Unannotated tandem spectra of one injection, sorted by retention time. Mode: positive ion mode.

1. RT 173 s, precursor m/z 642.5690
245.2329 | 27;
263.2352 | 85;
281.2487 | 265;
299.2522 | 70;
317.2695 | 173;
362.2352 | 52;
561.4822 | 27;
597.5054 | 38;
625.5151 | 33;
642.5679 | 1000

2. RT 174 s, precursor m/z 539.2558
107.0485 | 49;
131.0834 | 60;
159.0800 | 285;
175.0169 | 80;
231.0765 | 94;
253.1225 | 56;
483.2001 | 143;
504.4048 | 41;
522.4307 | 106;
539.2545 | 1000

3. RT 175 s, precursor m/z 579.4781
59.0624 | 76;
119.0864 | 69;
120.0890 | 43;
185.1222 | 27;
265.1363 | 30;
519.3603 | 27;
533.2790 | 82;
534.2855 | 401;
561.4862 | 285;
579.4808 | 1000

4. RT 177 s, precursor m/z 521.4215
349.3046 | 50;
391.3637 | 38;
457.4237 | 33;
467.3919 | 96;
468.3911 | 51;
486.4036 | 67;
503.3881 | 41;
503.4044 | 95;
504.4143 | 144;
521.4180 | 1000

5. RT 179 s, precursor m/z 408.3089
149.0237 | 1000;
167.0333 | 104;
221.1732 | 385;
250.1760 | 571;
266.1735 | 195;
279.1578 | 111;
362.3032 | 204;
391.2848 | 576;
406.2874 | 191;
408.3079 | 786

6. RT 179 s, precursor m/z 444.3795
59.0640 | 242;
315.1865 | 44;
324.2270 | 71;
381.3678 | 87;
391.3575 | 29;
399.2478 | 92;
409.3700 | 33;
427.2471 | 68;
427.3019 | 31;
444.3790 | 1000

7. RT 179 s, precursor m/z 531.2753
119.0859 | 511;
133.0651 | 104;
135.0821 | 15;
235.1462 | 28;
243.1018 | 20;
263.1275 | 86;
307.1162 | 43;
397.2009 | 97;
411.1805 | 69;
531.2734 | 1000

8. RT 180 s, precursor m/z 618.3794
88.0763 | 13;
88.1130 | 391;
119.0866 | 11;
161.1340 | 10;
338.2391 | 9;
397.1989 | 10;
435.1684 | 9;
531.2709 | 48;
573.3192 | 33;
618.3776 | 1000

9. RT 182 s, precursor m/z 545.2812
119.0894 | 24;
165.0317 | 53;
183.0401 | 165;
229.0013 | 288;
361.0967 | 28;
379.1059 | 123;
435.1688 | 1000;
545.2811 | 429

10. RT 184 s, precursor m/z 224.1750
87.0456 | 96;
98.0720 | 132;
140.0780 | 140;
140.1196 | 70;
164.1236 | 114;
165.0538 | 202;
165.0979 | 114;
182.0967 | 199;
182.1292 | 490;
224.1768 | 1000

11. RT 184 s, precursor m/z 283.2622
84.0835 | 292;
102.9706 | 330;
114.9633 | 895;
121.1045 | 367;
154.0945 | 360;
162.9886 | 362;
163.0292 | 296;
171.0254 | 436;
223.1471 | 346;
283.2660 | 1000

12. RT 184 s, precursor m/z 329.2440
98.9852 | 237;
174.9906 | 116;
176.9865 | 47;
183.0750 | 36;
251.0004 | 75;
252.9960 | 66;
269.1596 | 34;
284.2985 | 30;
312.1492 | 32;
329.2455 | 1000

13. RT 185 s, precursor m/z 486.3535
88.1112 | 296;
320.1243 | 83;
323.2349 | 83;
324.2175 | 84;
325.2165 | 63;
339.2116 | 86;
368.2915 | 178;
384.2943 | 91;
469.3153 | 101;
486.3580 | 1000

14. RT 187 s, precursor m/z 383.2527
323.2263 | 1000;
324.2310 | 20;
383.2560 | 413

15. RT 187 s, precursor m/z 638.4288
59.0631 | 145;
363.1733 | 9;
377.0994 | 13;
419.2396 | 9;
553.2522 | 15;
582.2501 | 63;
585.4938 | 9;
593.3604 | 36;
621.3062 | 92;
638.4274 | 1000

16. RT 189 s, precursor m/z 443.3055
309.2112 | 262;
323.2261 | 1000;
341.2371 | 23;
383.2463 | 164;
383.2817 | 51

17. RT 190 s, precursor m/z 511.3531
59.0628 | 154;
184.0681 | 63;
317.1994 | 22;
331.2157 | 43;
451.2657 | 27;
451.3105 | 20;
455.1284 | 20;
455.1463 | 20;
493.2711 | 21;
511.3546 | 1000

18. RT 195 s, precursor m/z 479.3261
59.0633 | 295;
88.1130 | 756;
89.1171 | 163;
413.2691 | 20;
443.3893 | 15;
461.3071 | 18;
479.3251 | 1000

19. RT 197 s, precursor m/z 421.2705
112.9999 | 229;
169.0260 | 927;
237.1152 | 26;
253.2511 | 21;
256.9997 | 49;
316.9630 | 28;
326.0506 | 27;
338.2088 | 49;
404.1362 | 27;
421.2734 | 1000

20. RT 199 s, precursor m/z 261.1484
98.9766 | 1000;
99.9789 | 246;
140.0013 | 222;
141.0057 | 190;
141.0398 | 246;
158.9934 | 138;
159.0300 | 133;
159.9999 | 141;
160.0368 | 289;
201.0609 | 122

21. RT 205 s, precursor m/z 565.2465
175.1482 | 30;
215.1460 | 42;
223.0540 | 159;
271.2102 | 19;
279.1119 | 86;
453.1196 | 37;
509.1669 | 103;
509.1883 | 121;
521.2154 | 39;
565.2478 | 1000

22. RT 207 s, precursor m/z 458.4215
59.0615 | 33;
88.1130 | 769;
173.0382 | 28;
315.1774 | 57;
338.2490 | 157;
377.3382 | 62;
398.2878 | 521;
409.3318 | 86;
441.3919 | 90;
458.4209 | 1000

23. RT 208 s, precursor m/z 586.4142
102.1293 | 70;
119.0857 | 233;
279.2261 | 108;
281.2357 | 71;
413.2686 | 111;
435.3041 | 63;
569.3392 | 254;
569.3798 | 1000;
569.4289 | 87;
569.4848 | 58

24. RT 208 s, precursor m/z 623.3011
59.0613 | 39;
233.0737 | 17;
279.2356 | 6;
541.2690 | 35;
563.2252 | 44;
565.3491 | 9;
579.1667 | 36;
606.5164 | 37;
621.3141 | 9;
623.2994 | 1000

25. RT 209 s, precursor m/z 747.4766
276.0943 | 77;
294.1013 | 72;
438.1968 | 100;
506.1918 | 507;
562.2544 | 526;
618.3138 | 1000;
674.3749 | 280;
687.2079 | 75;
730.4426 | 217;
747.4817 | 886

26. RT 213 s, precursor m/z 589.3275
59.0631 | 149;
263.2275 | 28;
282.2520 | 16;
413.2651 | 25;
506.2686 | 28;
529.3126 | 17;
572.3180 | 23;
572.3814 | 18;
572.4790 | 23;
589.3208 | 1000

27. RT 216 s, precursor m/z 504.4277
88.1146 | 59;
164.0808 | 76;
324.2336 | 56;
327.2914 | 114;
337.2126 | 63;
428.3657 | 1000;
446.3738 | 503;
469.3548 | 247;
487.2901 | 73;
504.4281 | 457

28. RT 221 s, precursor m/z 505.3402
59.0637 | 149;
115.0920 | 17;
133.0613 | 34;
187.1496 | 20;
337.2214 | 29;
338.2216 | 27;
422.2103 | 25;
470.3460 | 38;
488.2820 | 53;
505.3376 | 1000

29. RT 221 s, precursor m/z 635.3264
163.1113 | 22;
219.1726 | 43;
271.2044 | 18;
279.1118 | 20;
335.1790 | 15;
361.0963 | 37;
467.1359 | 66;
523.2004 | 164;
579.2657 | 205;
635.3259 | 1000

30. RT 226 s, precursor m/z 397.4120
88.1123 | 1000;
155.0329 | 171;
173.0411 | 374;
285.1670 | 404;
310.1725 | 212;
310.3099 | 184;
337.1045 | 94;
379.3123 | 107;
380.3232 | 115;
397.4097 | 572

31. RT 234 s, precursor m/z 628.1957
223.0644 | 248;
266.9968 | 183;
281.0509 | 218;
341.0146 | 154;
355.0698 | 1000;
371.1026 | 970;
429.0874 | 154;
445.1177 | 301;
593.1611 | 80;
628.1962 | 698

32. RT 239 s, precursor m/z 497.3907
59.0631 | 175;
184.0721 | 33;
283.1756 | 62;
377.1871 | 38;
413.2678 | 107;
415.2662 | 77;
415.2803 | 42;
453.2382 | 42;
480.4054 | 110;
497.3907 | 1000

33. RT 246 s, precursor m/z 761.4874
179.1067 | 45;
219.1749 | 848;
688.3993 | 40;
744.4580 | 105;
761.4854 | 1000

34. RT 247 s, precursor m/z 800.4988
149.0219 | 54;
184.0753 | 33;
279.1570 | 29;
391.2854 | 106;
392.2866 | 197;
393.2927 | 118;
413.2622 | 33;
414.2662 | 40;
782.5520 | 56;
800.4943 | 1000

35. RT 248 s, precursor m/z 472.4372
102.1276 | 906;
302.1450 | 74;
352.2635 | 353;
353.2481 | 70;
409.4022 | 88;
412.2849 | 83;
413.2672 | 562;
414.2698 | 1000;
437.3965 | 104;
472.4361 | 649

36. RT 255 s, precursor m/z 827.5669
100.1130 | 77;
391.2842 | 76;
392.2920 | 76;
436.3476 | 135;
437.1842 | 69;
437.3465 | 176;
767.4397 | 64;
767.4649 | 244;
810.5182 | 84;
827.5694 | 1000

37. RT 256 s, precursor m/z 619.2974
117.0104 | 24;
339.2483 | 15;
361.1616 | 12;
533.2190 | 51;
557.1625 | 19;
559.3668 | 19;
563.2300 | 41;
563.2448 | 10;
589.2836 | 143;
619.2942 | 1000

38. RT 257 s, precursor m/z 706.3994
88.1142 | 123;
184.0725 | 136;
185.0761 | 67;
413.2586 | 38;
602.2681 | 30;
619.4637 | 41;
626.8627 | 41;
646.1498 | 63;
689.4846 | 76;
706.3973 | 1000

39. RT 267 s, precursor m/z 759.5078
177.1242 | 101;
184.0723 | 813;
185.0763 | 123;
219.1746 | 1000;
630.2978 | 54;
655.3917 | 162;
695.5018 | 59;
724.4778 | 79;
741.5221 | 151;
742.4703 | 255

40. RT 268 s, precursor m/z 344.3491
98.9853 | 83;
174.9902 | 87;
215.0238 | 50;
233.0309 | 28;
250.9986 | 113;
251.0519 | 26;
327.0087 | 203;
327.0779 | 1000;
327.2085 | 33;
344.3495 | 987

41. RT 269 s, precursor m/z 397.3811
59.0631 | 984;
60.0664 | 102;
60.0829 | 146;
88.1137 | 209;
173.0399 | 461;
216.9528 | 101;
285.1642 | 254;
337.3191 | 126;
338.3432 | 1000;
379.3094 | 100

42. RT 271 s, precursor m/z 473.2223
147.0200 | 130;
147.1164 | 40;
165.0304 | 47;
210.9906 | 39;
229.0003 | 54;
305.0339 | 58;
361.0961 | 126;
417.1587 | 1000;
473.2226 | 480

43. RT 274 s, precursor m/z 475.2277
147.0205 | 66;
279.1176 | 42;
335.1794 | 65;
361.0974 | 55;
362.0999 | 54;
363.1006 | 62;
417.1602 | 165;
418.1638 | 263;
419.1644 | 1000;
475.2270 | 653

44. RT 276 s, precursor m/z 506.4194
88.1132 | 761;
115.0837 | 59;
336.1826 | 67;
377.0770 | 28;
377.0985 | 133;
418.3786 | 75;
433.1542 | 99;
471.2169 | 48;
489.2234 | 292;
506.4180 | 1000

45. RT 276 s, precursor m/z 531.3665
59.0623 | 769;
119.0849 | 582;
351.2618 | 1000

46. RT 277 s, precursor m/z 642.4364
456.1351 | 42;
505.3538 | 44;
512.1938 | 89;
513.1949 | 108;
568.2608 | 51;
569.2602 | 113;
624.3195 | 48;
625.3209 | 1000;
625.4114 | 83;
642.4379 | 78

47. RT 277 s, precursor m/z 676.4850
86.1021 | 8;
184.0736 | 239;
616.1794 | 308;
676.4865 | 1000

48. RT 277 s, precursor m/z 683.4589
455.1285 | 35;
509.1901 | 31;
510.1860 | 118;
511.1931 | 162;
566.2540 | 54;
567.2549 | 147;
621.3124 | 47;
622.3140 | 181;
623.3174 | 1000;
624.4370 | 44

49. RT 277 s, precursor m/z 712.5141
88.1129 | 426;
89.1185 | 136;
509.1754 | 216;
621.3140 | 730;
624.3104 | 88;
643.2950 | 301;
644.2926 | 212;
668.3102 | 159;
694.3622 | 1000;
712.5175 | 141

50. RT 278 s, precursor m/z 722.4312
60.0838 | 10;
101.1070 | 17;
102.1290 | 404;
509.1866 | 33;
565.2470 | 28;
621.3110 | 454;
720.1241 | 10;
722.4276 | 1000

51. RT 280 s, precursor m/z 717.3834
97.0760 | 383;
184.0723 | 703;
621.2926 | 28;
621.3245 | 65;
643.3013 | 47;
700.3771 | 20;
717.3815 | 1000

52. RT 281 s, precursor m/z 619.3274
619.2760 | 125;
619.2994 | 1000;
619.3693 | 250;
619.4238 | 42;
619.4712 | 83

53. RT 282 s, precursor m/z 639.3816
279.1154 | 71;
335.1785 | 85;
336.1821 | 104;
453.1237 | 82;
454.1272 | 108;
509.1857 | 180;
510.1889 | 280;
565.2498 | 104;
566.2512 | 387;
622.3134 | 1000

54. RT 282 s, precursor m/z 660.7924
565.2260 | 266;
621.3133 | 651;
640.2706 | 189;
652.2859 | 1000

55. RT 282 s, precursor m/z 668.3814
455.1276 | 17;
510.1936 | 26;
511.1934 | 50;
567.2555 | 59;
622.3182 | 94;
623.3171 | 696;
627.3195 | 108;
668.3776 | 1000

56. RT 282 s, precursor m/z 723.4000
60.0848 | 24;
102.1291 | 1000;
103.0874 | 29;
103.1321 | 184;
509.1861 | 24;
510.1878 | 52;
565.2477 | 21;
566.2524 | 40;
621.3111 | 178;
622.3159 | 959

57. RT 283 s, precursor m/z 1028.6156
391.2838 | 22;
509.1860 | 48;
565.2460 | 88;
621.3113 | 1000;
638.3380 | 372;
1028.6145 | 116

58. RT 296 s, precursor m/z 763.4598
143.1174 | 69;
143.1541 | 1000;
616.1768 | 208;
703.3014 | 42;
763.4594 | 711

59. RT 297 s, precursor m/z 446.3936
139.0752 | 42;
164.1084 | 39;
165.0902 | 621;
188.1055 | 29;
203.1301 | 29;
205.1246 | 26;
290.2902 | 35;
308.3058 | 45;
428.3881 | 1000;
429.3728 | 353

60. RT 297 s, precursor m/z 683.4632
59.0631 | 51;
511.1940 | 16;
567.2606 | 47;
621.2998 | 18;
622.3198 | 31;
623.2802 | 19;
623.3191 | 202;
623.4173 | 22;
623.4373 | 34;
683.4670 | 1000

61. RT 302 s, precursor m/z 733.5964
184.0733 | 297;
675.5431 | 1000;
733.5948 | 153

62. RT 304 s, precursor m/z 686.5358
184.0733 | 373;
474.4692 | 25;
514.4625 | 219;
638.4525 | 379;
656.9932 | 33;
657.5323 | 51;
669.4252 | 27;
675.5422 | 1000;
676.5529 | 85;
686.5267 | 309

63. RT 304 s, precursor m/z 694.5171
280.2646 | 18;
448.7804 | 19;
474.4666 | 75;
492.4748 | 91;
579.5337 | 286;
628.3979 | 16;
654.4209 | 41;
664.9802 | 90;
665.4810 | 30;
694.5179 | 1000

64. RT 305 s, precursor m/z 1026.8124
638.4573 | 297;
638.4940 | 30;
681.5488 | 294;
697.5314 | 1000;
698.5278 | 318;
699.5392 | 62;
700.5233 | 47;
1006.6605 | 37;
1026.7985 | 547

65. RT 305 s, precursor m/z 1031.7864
640.3356 | 30;
676.5657 | 19;
694.5159 | 126;
697.5242 | 111;
697.5547 | 38;
698.5220 | 47;
698.5354 | 32;
837.4897 | 41;
1028.4557 | 31;
1031.7858 | 1000

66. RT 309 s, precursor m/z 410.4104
59.0637 | 252;
88.1136 | 98;
149.0240 | 605;
150.0280 | 564;
151.0306 | 339;
281.1676 | 167;
323.2073 | 149;
393.2932 | 1000;
393.3714 | 147;
410.4094 | 445

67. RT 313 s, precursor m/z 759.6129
184.0731 | 268;
701.5594 | 1000;
759.6111 | 185

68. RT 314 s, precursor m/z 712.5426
184.0734 | 363;
500.4895 | 31;
518.4935 | 36;
540.4774 | 242;
664.4688 | 333;
665.4870 | 38;
683.0068 | 26;
701.5618 | 1000;
702.5609 | 101;
712.5457 | 539

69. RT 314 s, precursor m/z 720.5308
184.0726 | 36;
185.0759 | 14;
346.0141 | 9;
461.7863 | 14;
500.4839 | 61;
518.4957 | 66;
621.3539 | 36;
680.4241 | 24;
690.9973 | 43;
720.5331 | 1000

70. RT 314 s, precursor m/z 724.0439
146.9827 | 26;
500.4854 | 26;
540.4764 | 652;
541.4796 | 523;
664.4686 | 969;
665.4709 | 1000;
721.2349 | 25;
724.0475 | 156

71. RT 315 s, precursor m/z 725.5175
184.0760 | 24;
502.4911 | 29;
540.4772 | 83;
541.4815 | 142;
542.4832 | 525;
665.4702 | 197;
666.4748 | 1000

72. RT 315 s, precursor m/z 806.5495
184.0729 | 192;
550.3538 | 31;
660.4626 | 34;
661.4691 | 407;
665.4761 | 20;
706.4652 | 24;
724.5498 | 104;
748.5598 | 33;
760.5564 | 26;
806.5586 | 1000

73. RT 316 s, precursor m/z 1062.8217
184.0711 | 94;
540.4814 | 195;
664.4716 | 127;
701.5583 | 957;
701.5980 | 46;
702.5698 | 131;
723.5401 | 690;
724.5641 | 187;
725.5544 | 94;
1062.8219 | 1000

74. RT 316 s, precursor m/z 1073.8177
664.4626 | 105;
723.5410 | 1000;
723.6206 | 22;
724.5483 | 69;
1073.8165 | 601

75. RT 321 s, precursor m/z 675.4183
124.9984 | 5;
184.0730 | 107;
617.1778 | 12;
675.4233 | 1000

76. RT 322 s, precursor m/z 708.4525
88.1128 | 1000;
184.0724 | 155;
488.4818 | 103;
506.4977 | 105;
621.3442 | 176;
649.4891 | 76;
668.4434 | 64;
679.0120 | 128;
691.4902 | 67;
704.5286 | 66

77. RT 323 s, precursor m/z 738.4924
88.1137 | 81;
184.0748 | 84;
421.2513 | 42;
528.4698 | 29;
652.4727 | 48;
703.5118 | 63;
711.5452 | 55;
721.4330 | 25;
721.5326 | 189;
738.4991 | 1000

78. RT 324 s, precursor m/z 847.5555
219.1742 | 76;
552.3438 | 134;
630.3104 | 27;
686.3879 | 33;
770.5113 | 235;
774.4635 | 30;
787.5287 | 230;
788.4982 | 27;
830.5304 | 193;
847.5613 | 1000

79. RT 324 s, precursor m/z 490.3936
55.0609 | 31;
83.0867 | 52;
100.1134 | 545;
149.0210 | 16;
391.2787 | 16;
391.2880 | 24;
431.3557 | 50;
473.3312 | 23;
488.8310 | 24;
490.3893 | 1000

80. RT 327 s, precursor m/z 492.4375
101.1091 | 94;
102.1278 | 968;
149.0186 | 91;
307.1054 | 110;
363.1716 | 322;
419.2354 | 150;
429.3746 | 1000;
447.3431 | 172;
475.3003 | 345;
492.4403 | 800

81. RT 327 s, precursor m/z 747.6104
184.0723 | 419;
689.5624 | 1000;
747.6039 | 805

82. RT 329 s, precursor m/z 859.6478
184.0712 | 71;
413.2685 | 1000;
469.3330 | 392;
623.5029 | 594;
625.5121 | 277;
718.4578 | 173;
776.5134 | 69;
777.5249 | 746;
842.4673 | 143;
842.5136 | 77

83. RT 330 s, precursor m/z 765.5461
184.0710 | 287;
576.5058 | 635;
593.4591 | 178;
693.4413 | 146;
706.4552 | 321;
717.4479 | 208;
730.5345 | 143;
752.5198 | 568;
753.5247 | 713;
754.5338 | 1000

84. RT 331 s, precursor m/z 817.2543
179.1067 | 22;
184.0725 | 101;
219.1726 | 47;
730.5388 | 1000;
800.5313 | 23;
817.2605 | 34

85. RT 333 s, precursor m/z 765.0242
184.0724 | 155;
570.4666 | 153;
581.4555 | 120;
693.4448 | 161;
717.4608 | 112;
718.4540 | 112;
731.5558 | 115;
752.5237 | 1000;
753.5219 | 740;
765.0320 | 155

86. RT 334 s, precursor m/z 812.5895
184.0729 | 170;
626.5209 | 37;
627.5287 | 110;
752.5212 | 81;
754.5361 | 1000;
794.6146 | 22

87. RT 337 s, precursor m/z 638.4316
88.1123 | 87;
223.0513 | 24;
279.1148 | 34;
335.1796 | 50;
433.1608 | 26;
453.1281 | 61;
509.1830 | 230;
565.2454 | 184;
621.3092 | 1000;
638.4310 | 435

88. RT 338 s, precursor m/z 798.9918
149.0196 | 325;
184.0718 | 846;
219.1823 | 79;
391.3006 | 1000;
614.5173 | 528;
709.3888 | 425

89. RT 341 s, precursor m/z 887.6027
184.0721 | 67;
619.4742 | 117;
627.5362 | 305;
743.4620 | 167;
756.5564 | 397;
779.5349 | 101;
802.5370 | 1000;
804.5586 | 66;
827.5071 | 107;
843.5268 | 82

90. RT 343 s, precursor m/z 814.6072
184.0733 | 138;
631.4705 | 39;
755.4640 | 43;
756.5545 | 1000;
814.6047 | 163

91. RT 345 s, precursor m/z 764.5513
184.0732 | 197;
623.5026 | 44;
666.4854 | 30;
667.4831 | 28;
705.5799 | 36;
706.5811 | 175;
725.5580 | 119;
726.5594 | 117;
756.5477 | 25;
764.5586 | 1000

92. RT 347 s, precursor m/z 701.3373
124.9954 | 56;
184.0738 | 1000;
684.4901 | 263

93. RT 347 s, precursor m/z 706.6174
125.0004 | 23;
184.0737 | 1000;
185.0766 | 397;
186.0780 | 323;
187.0812 | 56;
688.5745 | 54;
704.3297 | 25

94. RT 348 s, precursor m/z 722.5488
184.0687 | 12;
280.2646 | 18;
346.0170 | 12;
462.7961 | 19;
502.4950 | 96;
520.5076 | 80;
682.4514 | 25;
693.0101 | 90;
693.5135 | 13;
722.5480 | 1000

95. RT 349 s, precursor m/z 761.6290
184.0738 | 246;
703.5751 | 1000

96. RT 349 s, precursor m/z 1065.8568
184.0755 | 129;
666.4753 | 76;
666.4998 | 40;
703.5773 | 1000;
704.5668 | 69;
704.5934 | 71;
725.5538 | 510;
726.5756 | 45;
783.5651 | 31;
1065.8490 | 325

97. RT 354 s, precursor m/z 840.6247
184.0739 | 114;
782.5703 | 1000;
840.6185 | 236

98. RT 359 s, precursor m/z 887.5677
184.0744 | 75;
341.3062 | 86;
627.5366 | 1000;
732.5252 | 45;
746.4785 | 60;
770.5052 | 61;
805.5388 | 263;
829.5479 | 206;
829.5988 | 32;
887.5756 | 519

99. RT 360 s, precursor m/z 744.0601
184.0739 | 1000;
185.0775 | 32;
478.3346 | 30;
571.4689 | 62;
572.4667 | 37;
695.4533 | 75;
696.4728 | 47;
732.5517 | 564;
733.5568 | 592;
734.5668 | 31

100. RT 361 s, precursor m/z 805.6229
184.0737 | 237;
577.5172 | 10;
621.4981 | 6;
622.4874 | 23;
732.5519 | 14;
746.4838 | 31;
782.5692 | 32;
787.6152 | 8;
803.0435 | 6;
805.6187 | 1000

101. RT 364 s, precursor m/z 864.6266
184.0740 | 103;
540.5352 | 21;
806.5698 | 1000;
864.6248 | 172

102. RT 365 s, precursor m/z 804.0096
146.9816 | 28;
184.0733 | 586;
185.0768 | 53;
599.5010 | 59;
621.4829 | 599;
745.4756 | 638;
758.5702 | 68;
782.5686 | 749;
783.5699 | 1000;
784.5754 | 450

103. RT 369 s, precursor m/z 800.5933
184.0738 | 467;
185.0761 | 48;
717.5897 | 23;
782.5701 | 1000;
783.5668 | 341;
784.5866 | 215

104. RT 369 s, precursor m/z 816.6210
184.0734 | 139;
758.5709 | 1000;
782.5655 | 37;
783.5721 | 34;
816.6107 | 330

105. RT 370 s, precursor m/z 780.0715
184.0733 | 505;
185.0772 | 60;
575.5068 | 37;
597.4879 | 149;
721.4796 | 194;
758.5714 | 653;
759.5753 | 1000;
760.5766 | 522;
761.5817 | 21

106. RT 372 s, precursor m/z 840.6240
184.0743 | 116;
655.5569 | 31;
782.5690 | 1000

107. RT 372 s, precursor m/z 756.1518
124.9968 | 27;
184.0741 | 1000;
185.0786 | 77;
186.0830 | 28;
753.5839 | 22;
754.1314 | 22

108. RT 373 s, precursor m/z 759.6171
86.0982 | 49;
125.0003 | 115;
184.0728 | 1000;
184.8568 | 44;
184.9618 | 56;
185.0752 | 416;
496.3407 | 33;
497.3430 | 45;
576.5076 | 25;
757.1505 | 171

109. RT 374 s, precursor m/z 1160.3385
721.4709 | 84;
758.5704 | 701;
759.5710 | 77;
780.5450 | 1000;
781.5477 | 413;
782.5705 | 364;
804.5347 | 150;
804.5638 | 268;
805.5532 | 62;
1160.3369 | 737

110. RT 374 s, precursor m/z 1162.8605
184.0730 | 135;
758.5695 | 1000;
759.5699 | 594;
760.5782 | 43;
780.5476 | 42;
782.5598 | 66;
784.5881 | 78;
808.5848 | 467;
809.5901 | 256;
1162.8431 | 73

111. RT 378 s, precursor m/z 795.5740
184.0726 | 219;
502.3230 | 22;
601.5134 | 45;
623.4964 | 111;
747.4979 | 129;
784.5845 | 1000;
785.5869 | 103;
786.5969 | 25;
787.5869 | 32;
795.5762 | 551

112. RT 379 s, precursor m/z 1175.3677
184.0725 | 197;
758.5685 | 342;
782.5762 | 153;
784.5861 | 1000;
785.5897 | 480;
786.5920 | 219;
806.5613 | 225;
807.5629 | 131;
808.5863 | 426;
1175.3516 | 378

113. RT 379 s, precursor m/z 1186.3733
746.5720 | 353;
758.5646 | 187;
780.5563 | 407;
784.5851 | 1000;
785.5906 | 244;
804.5488 | 162;
806.5660 | 775;
807.5707 | 251;
808.5825 | 767;
830.5834 | 297

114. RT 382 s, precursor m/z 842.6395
184.0732 | 122;
784.5840 | 1000;
842.6339 | 231

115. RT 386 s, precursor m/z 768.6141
125.0001 | 25;
184.0733 | 855;
185.0765 | 266;
186.0776 | 103;
579.5356 | 1000;
625.5184 | 27;
626.5212 | 41;
627.5268 | 332;
751.5478 | 71;
766.1337 | 36

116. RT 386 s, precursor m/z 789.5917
184.0727 | 276;
604.5378 | 41;
606.4891 | 200;
648.5036 | 41;
729.4797 | 90;
730.4825 | 1000;
731.6044 | 715;
733.5577 | 65;
772.5864 | 61;
784.5845 | 65

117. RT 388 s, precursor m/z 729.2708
184.0743 | 1000

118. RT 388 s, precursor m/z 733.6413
124.9999 | 33;
184.0732 | 1000;
185.0766 | 401;
186.0780 | 173;
715.6017 | 61;
731.2740 | 23

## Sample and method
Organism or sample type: Homo sapiens
Sample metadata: method: reversed-phase LC-MS, positive mode, QTOF; treatment: rest; clinical group: scleroderma, low risk of PAH; material: plasma
Dataset: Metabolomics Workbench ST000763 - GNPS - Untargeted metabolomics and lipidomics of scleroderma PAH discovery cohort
